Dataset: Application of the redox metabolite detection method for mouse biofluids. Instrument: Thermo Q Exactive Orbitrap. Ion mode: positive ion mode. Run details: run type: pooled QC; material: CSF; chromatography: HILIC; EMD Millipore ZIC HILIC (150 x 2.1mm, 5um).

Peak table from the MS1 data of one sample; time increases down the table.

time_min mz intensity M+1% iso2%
7.19 284.099 2.2e4 - -
7.19 277.103 2.0e4 - -
7.22 103.956 2.5e4 - -
7.22 153.127 2.4e4 - -
7.22 193.134 2.0e4 - -
7.25 189.073 5.3e4 - -
7.25 129.066 3.4e4 - -
7.25 159.100 3.2e4 - -
7.25 354.124 2.7e4 - -
7.25 245.065 2.6e4 - -
7.25 126.066 2.5e4 - -
7.25 285.058 2.1e4 - -
7.27 115.123 1.0e5 - -
7.27 263.076 8.5e4 - -
7.27 365.006 3.6e4 - -
7.27 236.113 2.5e4 - -
7.27 308.134 2.5e4 - -
7.27 168.150 2.3e4 - -
7.30 254.971 2.9e4 - -
7.30 122.060 2.6e4 - -
7.30 445.120 2.4e4 - -
7.30 157.122 2.1e4 - -
7.32 277.179 2.9e4 - -
7.32 231.059 2.8e4 - -
7.32 226.075 2.5e4 - -
7.32 166.086 2.4e4 - -
7.32 79.021 2.1e4 - -
7.35 166.072 2.9e4 - -
7.35 404.236 2.5e4 - -
7.35 262.165 2.2e4 - -
7.35 140.107 2.0e4 - -
7.37 252.009 9.3e4 - -
7.37 172.980 3.7e4 - -
7.40 90.091 1.1e5 - -
7.40 246.001 7.3e4 - -
7.40 422.195 6.7e4 - -
7.40 239.063 6.5e4 - -
7.40 139.018 6.3e4 - -
7.40 432.238 4.4e4 - -
7.40 489.360 3.0e4 - -
7.40 109.101 2.7e4 - -
7.40 364.342 2.6e4 - -
7.40 223.064 2.6e4 - -
7.40 212.164 2.3e4 - -
7.40 213.185 2.3e4 - -
7.42 144.029 8.9e4 - -
7.42 231.030 3.8e4 - -
7.45 257.027 4.1e4 - -
7.45 147.044 3.9e4 - -
7.45 236.072 3.5e4 - -
7.45 121.087 3.2e4 - -
7.45 111.055 2.7e4 - -
7.45 224.186 2.5e4 - -
7.45 175.043 2.0e4 - -
7.45 87.044 2.0e4 - -
7.47 354.103 3.8e4 - -
7.47 219.097 3.4e4 - -
7.47 74.060 2.7e4 - -
7.47 189.149 2.2e4 - -
7.50 130.067 1.1e5 - -
7.50 127.076 6.8e4 - -
7.50 162.040 4.1e4 - -
7.50 287.221 3.9e4 - -
7.50 173.081 3.9e4 - -
7.50 270.217 3.8e4 - -
7.50 269.074 3.8e4 - -
7.50 226.097 3.6e4 - -
7.50 658.508 3.5e4 - -
7.50 477.398 3.3e4 - -
7.50 251.070 3.2e4 - -
7.50 203.139 2.9e4 - -
7.50 126.091 2.9e4 - -
7.50 444.405 2.8e4 - -
7.50 168.069 2.8e4 - -
7.50 112.087 2.4e4 - -
7.50 241.059 2.4e4 - -
7.50 111.117 2.0e4 - -
7.50 137.096 1.8e4 - -
7.52 123.044 9.0e4 - -
7.52 450.023 8.0e4 - -
7.52 175.058 3.7e4 - -
7.52 143.040 3.4e4 - -
7.52 144.096 2.8e4 - -
7.52 156.102 2.5e4 - -
7.55 241.154 1.0e5 - -
7.55 156.074 7.7e4 - -
7.55 119.049 3.6e4 - -
7.55 220.082 3.2e4 - -
7.55 314.147 3.1e4 - -
7.55 832.239 2.3e4 - -
7.55 115.075 2.3e4 - -
7.55 164.107 2.1e4 - -
7.55 275.164 2.0e4 - -
7.57 251.988 9.0e4 - -
7.57 296.072 3.2e4 - -
7.57 415.009 2.8e4 - -
7.57 173.154 2.6e4 - -
7.57 160.181 2.4e4 - -
7.57 82.014 2.4e4 - -
7.60 197.975 7.4e4 - -
7.62 274.103 9.5e4 - -
7.62 201.051 4.4e4 - -
7.62 208.133 2.7e4 - -
7.62 169.086 2.5e4 - -
7.62 158.190 2.0e4 - -
7.65 449.039 8.8e4 - -
7.65 218.987 6.9e4 - -
7.65 277.040 5.6e4 - -
7.65 387.103 4.3e4 - -
7.65 362.211 3.1e4 - -
7.65 200.201 3.1e4 - -
7.65 449.294 2.9e4 - -
7.65 141.139 2.8e4 - -
7.65 123.084 2.6e4 - -
7.65 177.113 2.6e4 - -
7.65 326.146 2.4e4 - -
7.67 177.091 4.0e4 - -
7.67 168.138 3.1e4 - -
7.72 329.061 6.1e4 - -
7.72 186.076 2.6e4 - -
7.72 334.338 2.5e4 - -
7.75 146.081 9.5e4 - -
7.75 143.082 6.2e4 - -
7.75 312.977 3.3e4 - -
7.75 388.393 2.9e4 - -
7.75 354.285 2.8e4 - -
7.75 154.050 2.8e4 - -
7.75 127.123 2.7e4 - -
7.75 180.102 2.7e4 - -
7.75 262.165 2.6e4 - -
7.75 189.149 2.6e4 - -
7.75 123.080 2.2e4 - -
7.75 354.124 2.2e4 - -
7.77 161.092 1.0e5 - -
7.77 229.154 9.0e4 - -
7.77 422.028 7.7e4 - -
7.77 171.076 4.5e4 - -
7.77 686.200 3.7e4 - -
7.77 601.523 3.4e4 - -
7.77 355.284 3.1e4 - -
7.77 227.112 3.1e4 - -
7.77 173.201 3.0e4 - -
7.77 312.228 3.0e4 - -
7.77 170.118 2.7e4 - -
7.77 247.166 2.7e4 - -
7.77 665.465 2.6e4 - -
7.77 904.829 2.6e4 - -
7.77 231.170 2.5e4 - -
7.77 175.043 2.0e4 - -
7.77 306.263 2.0e4 - -
7.80 464.144 2.0e4 - -
7.82 423.012 7.1e4 - -
7.82 148.982 4.7e4 - -
7.82 185.159 4.6e4 - -
7.82 115.075 2.8e4 - -
7.85 126.895 3.5e4 - -
7.85 124.897 3.1e4 - -
7.87 80.948 4.4e4 - -
7.87 211.180 3.0e4 - -
7.87 153.066 2.8e4 - -
7.90 395.017 1.1e5 - -
7.90 111.055 3.2e4 - -
7.90 155.010 3.2e4 - -
7.90 236.113 2.9e4 - -
7.90 112.087 2.9e4 - -
7.90 296.097 2.5e4 - -
7.90 91.054 2.5e4 - -
7.90 276.071 2.5e4 - -
7.90 346.310 2.4e4 - -
7.92 261.108 1.2e5 - -
7.92 155.045 7.4e4 - -
7.92 167.045 7.3e4 - -
7.92 318.079 6.7e4 - -
7.92 173.092 6.0e4 - -
7.92 221.113 5.9e4 - -
7.92 169.134 4.6e4 - -
7.92 172.097 4.6e4 - -
7.92 200.103 4.0e4 - -
7.92 285.200 3.7e4 - -
7.92 198.113 3.6e4 - -
7.92 144.102 3.4e4 - -
7.92 191.103 3.4e4 - -
7.92 217.154 3.2e4 - -
7.92 144.175 3.2e4 - -
7.92 193.159 2.8e4 - -
7.92 404.236 2.8e4 - -
7.92 154.097 2.8e4 - -
7.92 334.053 2.6e4 - -
7.95 224.977 5.9e4 - -
7.95 175.071 4.7e4 - -
7.95 137.035 4.5e4 - -
7.95 88.112 4.2e4 - -
7.95 307.095 3.8e4 - -
7.95 535.265 3.7e4 - -
7.95 142.134 3.1e4 - -
7.95 408.179 2.9e4 - -
7.95 158.118 2.8e4 - -
7.95 284.331 2.8e4 - -
7.95 165.113 2.8e4 - -
7.95 180.159 2.7e4 - -
